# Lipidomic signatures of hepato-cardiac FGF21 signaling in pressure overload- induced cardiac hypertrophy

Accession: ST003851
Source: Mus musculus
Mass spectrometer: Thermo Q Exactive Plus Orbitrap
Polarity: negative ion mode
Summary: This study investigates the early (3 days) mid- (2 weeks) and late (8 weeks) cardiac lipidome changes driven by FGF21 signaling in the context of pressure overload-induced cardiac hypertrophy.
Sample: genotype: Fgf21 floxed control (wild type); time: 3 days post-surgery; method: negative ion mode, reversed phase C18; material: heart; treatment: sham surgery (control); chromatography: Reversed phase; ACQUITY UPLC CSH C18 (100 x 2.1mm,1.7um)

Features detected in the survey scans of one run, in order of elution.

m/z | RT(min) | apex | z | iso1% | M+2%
899.5835 | 9.80 | 9.4e4 | - | - | -
423.0082 | 9.80 | 8.8e4 | - | - | -
509.0246 | 9.80 | 7.8e4 | - | - | -
295.0015 | 9.80 | 7.3e4 | - | - | -
202.9389 | 9.80 | 7.2e4 | - | - | -
629.0255 | 9.80 | 7.1e4 | - | - | -
539.0352 | 9.80 | 6.9e4 | - | - | -
820.5647 | 9.81 | 1.3e5 | - | - | -
238.9946 | 9.81 | 8.8e4 | - | - | -
491.0342 | 9.81 | 7.3e4 | - | - | -
981.5253 | 9.82 | 1.0e5 | - | - | -
152.9957 | 9.82 | 9.9e4 | - | - | -
399.0270 | 9.82 | 7.7e4 | - | - | -
517.0314 | 9.82 | 6.8e4 | - | - | -
946.5762 | 9.82 | 6.3e4 | - | - | -
978.5239 | 9.83 | 2.3e5 | - | - | -
301.0120 | 9.83 | 9.4e4 | - | - | -
289.0119 | 9.83 | 7.6e4 | - | - | -
363.0096 | 9.83 | 7.2e4 | - | - | -
511.0212 | 9.83 | 7.1e4 | - | - | -
358.9959 | 9.83 | 6.9e4 | - | - | -
607.0597 | 9.83 | 6.8e4 | - | - | -
778.5408 | 9.84 | 2.3e5 | 1 | 55 | -
944.5704 | 9.84 | 2.3e5 | - | - | -
463.0033 | 9.84 | 6.2e4 | - | - | -
173.9251 | 9.85 | 1.1e5 | - | - | -
255.0063 | 9.85 | 6.5e4 | - | - | -
435.0081 | 9.85 | 6.1e4 | - | - | -
176.9971 | 9.86 | 8.9e4 | - | - | -
800.5615 | 9.86 | 7.4e4 | - | - | -
307.0025 | 9.86 | 7.0e4 | - | - | -
236.9954 | 9.86 | 7.0e4 | - | - | -
718.5312 | 9.87 | 2.4e5 | 1 | 25 | -
898.5811 | 9.87 | 1.4e5 | - | - | -
250.9948 | 9.87 | 1.3e5 | - | - | -
337.0300 | 9.87 | 1.2e5 | - | - | -
246.9999 | 9.87 | 1.1e5 | - | - | -
447.0279 | 9.87 | 1.0e5 | - | - | -
305.0232 | 9.87 | 9.1e4 | - | - | -
230.9883 | 9.87 | 8.9e4 | - | - | -
497.0249 | 9.87 | 8.5e4 | - | - | -
206.9720 | 9.87 | 7.8e4 | - | - | -
847.5831 | 9.87 | 7.6e4 | - | - | -
427.0216 | 9.87 | 7.1e4 | - | - | -
821.5683 | 9.87 | 7.0e4 | - | - | -
274.9961 | 9.87 | 6.9e4 | - | - | -
801.5657 | 9.87 | 6.3e4 | - | - | -
621.0745 | 9.87 | 6.2e4 | - | - | -
323.0140 | 9.88 | 1.4e5 | - | - | -
341.0044 | 9.88 | 1.3e5 | - | - | -
433.0121 | 9.88 | 1.0e5 | - | - | -
152.9957 | 9.88 | 9.2e4 | - | - | -
244.9853 | 9.88 | 7.6e4 | - | - | -
389.0060 | 9.88 | 7.0e4 | - | - | -
260.9995 | 9.88 | 6.7e4 | - | - | -
433.0488 | 9.88 | 6.4e4 | - | - | -
377.0252 | 9.88 | 6.2e4 | - | - | -
273.0170 | 9.90 | 1.3e5 | - | - | -
419.0330 | 9.90 | 1.2e5 | - | - | -
180.9884 | 9.90 | 1.1e5 | - | - | -
223.0194 | 9.90 | 7.4e4 | - | - | -
477.0186 | 9.90 | 6.7e4 | - | - | -
451.0029 | 9.90 | 6.5e4 | - | - | -
241.0103 | 9.91 | 1.5e5 | - | - | -
865.4535 | 9.91 | 1.1e5 | - | - | -
469.0297 | 9.91 | 1.0e5 | - | - | -
164.9957 | 9.91 | 7.4e4 | - | - | -
467.0146 | 9.91 | 6.5e4 | - | - | -
980.5247 | 9.92 | 2.3e5 | - | - | -
529.0310 | 9.92 | 1.0e5 | - | - | -
222.8839 | 9.92 | 8.0e4 | - | - | -
385.0312 | 9.92 | 6.2e4 | - | - | -
523.0403 | 9.92 | 6.2e4 | - | - | -
340.8602 | 9.93 | 1.2e5 | - | - | -
794.5720 | 9.93 | 8.5e4 | 1 | 68 | -
365.0249 | 9.93 | 8.2e4 | - | - | -
259.0011 | 9.94 | 1.6e5 | - | - | -
451.0394 | 9.94 | 9.3e4 | - | - | -
343.8535 | 9.94 | 8.2e4 | - | - | -
204.9887 | 9.94 | 6.9e4 | - | - | -
379.0208 | 9.94 | 6.2e4 | - | - | -
342.8558 | 9.96 | 2.2e5 | - | - | -
341.8580 | 9.96 | 1.9e5 | - | - | -
437.0236 | 9.96 | 1.0e5 | - | - | -
152.9957 | 9.96 | 1.0e5 | - | - | -
187.9773 | 9.96 | 9.5e4 | - | - | -
226.9944 | 9.97 | 1.3e5 | - | - | -
371.0153 | 9.97 | 8.6e4 | - | - | -
245.0042 | 9.97 | 8.4e4 | - | - | -
367.0206 | 9.97 | 7.7e4 | - | - | -
541.0313 | 9.97 | 7.0e4 | - | - | -
335.0143 | 9.97 | 6.2e4 | - | - | -
537.0182 | 9.98 | 7.9e4 | - | - | -
276.9917 | 9.98 | 7.6e4 | - | - | -
202.9930 | 10.00 | 1.0e5 | - | - | -
229.0090 | 10.00 | 8.9e4 | - | - | -
257.0053 | 10.00 | 7.8e4 | - | - | -
279.0065 | 10.00 | 6.5e4 | - | - | -
174.9977 | 10.00 | 6.4e4 | - | - | -
379.0037 | 10.00 | 6.4e4 | - | - | -
